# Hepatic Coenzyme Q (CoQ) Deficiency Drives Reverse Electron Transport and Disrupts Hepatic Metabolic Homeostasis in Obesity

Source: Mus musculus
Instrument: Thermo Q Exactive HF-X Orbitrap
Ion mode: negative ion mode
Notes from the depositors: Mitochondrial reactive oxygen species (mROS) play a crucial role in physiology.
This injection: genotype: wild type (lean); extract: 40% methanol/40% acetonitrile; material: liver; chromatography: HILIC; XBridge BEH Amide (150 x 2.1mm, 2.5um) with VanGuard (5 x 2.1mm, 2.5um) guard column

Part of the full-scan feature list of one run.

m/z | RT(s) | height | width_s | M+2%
320.011 | 498 | 6.1e4 | 4 | -
284.006 | 498 | 5.9e4 | 8 | -
399.037 | 498 | 5.7e4 | 6 | -
273.992 | 498 | 5.0e4 | 8 | -
366.009 | 498 | 4.8e4 | 6 | -
273.891 | 498 | 4.6e4 | 8 | -
261.987 | 498 | 4.5e4 | 5 | -
202.003 | 498 | 4.1e4 | 5 | -
393.020 | 498 | 3.8e4 | 5 | -
239.970 | 498 | 3.3e4 | 16 | -
159.066 | 498 | 2.9e4 | 14 | -
465.009 | 498 | 2.8e4 | 5 | -
441.048 | 498 | 2.7e4 | 5 | -
266.005 | 498 | 2.5e4 | 6 | -
437.998 | 498 | 1.9e4 | 8 | -
232.764 | 499 | 1.4e5 | 12 | -
664.117 | 499 | 1.4e5 | 5 | -
99.972 | 499 | 1.1e5 | 27 | -
230.766 | 499 | 9.8e4 | 12 | -
332.034 | 499 | 7.7e4 | 8 | -
225.062 | 499 | 4.3e4 | 7 | -
178.815 | 499 | 3.8e4 | 13 | -
112.923 | 500 | 2.0e5 | 26 | -
218.067 | 500 | 1.3e5 | 6 | -
335.075 | 500 | 1.0e5 | 6 | -
310.102 | 500 | 7.4e4 | 5 | -
286.093 | 500 | 3.7e4 | 5 | -
255.880 | 500 | 3.6e4 | 11 | -
395.988 | 500 | 2.5e4 | 11 | -
349.978 | 500 | 2.4e4 | 6 | -
182.922 | 500 | 2.4e4 | 14 | -
448.012 | 500 | 2.1e4 | 9 | -
379.956 | 500 | 1.9e4 | 9 | -
341.109 | 501 | 2.0e4 | 9 | -
141.108 | 503 | 2.7e4 | 15 | -
332.982 | 503 | 2.5e4 | 40 | -
202.026 | 503 | 2.2e4 | 67 | -
456.995 | 503 | 2.1e4 | 35 | -
241.968 | 503 | 2.0e4 | 51 | -
206.950 | 503 | 1.9e4 | 31 | -
215.937 | 504 | 1.3e5 | 7 | -
71.014 | 504 | 1.0e5 | 7 | -
230.913 | 504 | 9.9e4 | 7 | -
236.999 | 504 | 8.7e4 | 7 | -
154.996 | 504 | 5.0e4 | 7 | -
345.016 | 504 | 4.6e4 | 30 | -
72.993 | 504 | 4.5e4 | 8 | -
232.910 | 504 | 4.4e4 | 7 | -
230.982 | 504 | 4.1e4 | 7 | -
388.948 | 504 | 4.1e4 | 5 | -
157.873 | 504 | 3.6e4 | 33 | -
215.017 | 504 | 3.3e4 | 5 | -
312.985 | 504 | 3.0e4 | 5 | -
220.945 | 504 | 2.2e4 | 31 | -
140.956 | 504 | 2.1e4 | 24 | -
246.981 | 506 | 2.2e5 | 31 | -
256.996 | 506 | 2.0e5 | 39 | -
76.970 | 506 | 1.7e5 | 13 | -
121.030 | 506 | 1.6e5 | 27 | -
201.026 | 506 | 1.4e5 | 65 | 16
119.035 | 506 | 1.1e5 | 118 | -
228.932 | 506 | 8.2e4 | 30 | -
328.984 | 506 | 8.1e4 | 31 | -
188.939 | 506 | 7.6e4 | 33 | -
280.957 | 506 | 7.5e4 | 34 | -
346.929 | 506 | 7.2e4 | 31 | -
276.874 | 506 | 5.3e4 | 27 | -
141.048 | 506 | 5.1e4 | 28 | -
386.921 | 506 | 4.4e4 | 19 | -
376.907 | 506 | 3.8e4 | 18 | -
355.088 | 506 | 3.6e4 | 14 | -
463.012 | 506 | 3.5e4 | 30 | -
200.893 | 506 | 3.2e4 | 32 | -
387.026 | 506 | 2.5e4 | 35 | -
334.896 | 506 | 2.4e4 | 12 | -
380.904 | 506 | 1.9e4 | 20 | -
458.910 | 506 | 1.9e4 | 23 | -
223.020 | 507 | 1.9e5 | 66 | -
270.942 | 507 | 1.4e5 | 31 | -
286.974 | 507 | 1.2e5 | 33 | -
338.999 | 507 | 1.2e5 | 33 | -
90.971 | 507 | 7.4e4 | 7 | -
404.970 | 507 | 7.1e4 | 31 | -
352.946 | 507 | 6.4e4 | 31 | -
273.038 | 507 | 6.2e4 | 5 | -
263.013 | 507 | 5.9e4 | 31 | -
444.963 | 507 | 5.5e4 | 31 | -
421.002 | 507 | 5.1e4 | 31 | -
304.918 | 507 | 4.8e4 | 19 | -
374.992 | 507 | 4.5e4 | 43 | -
392.938 | 507 | 3.8e4 | 17 | -
510.935 | 507 | 3.6e4 | 14 | -
294.904 | 507 | 3.4e4 | 28 | -
370.890 | 507 | 3.3e4 | 16 | -
468.924 | 507 | 3.0e4 | 30 | -
414.985 | 507 | 2.6e4 | 33 | -
534.896 | 507 | 2.3e4 | 18 | -
422.915 | 507 | 2.0e4 | 15 | -
262.955 | 507 | 2.0e4 | 18 | -
438.946 | 507 | 2.0e4 | 26 | -
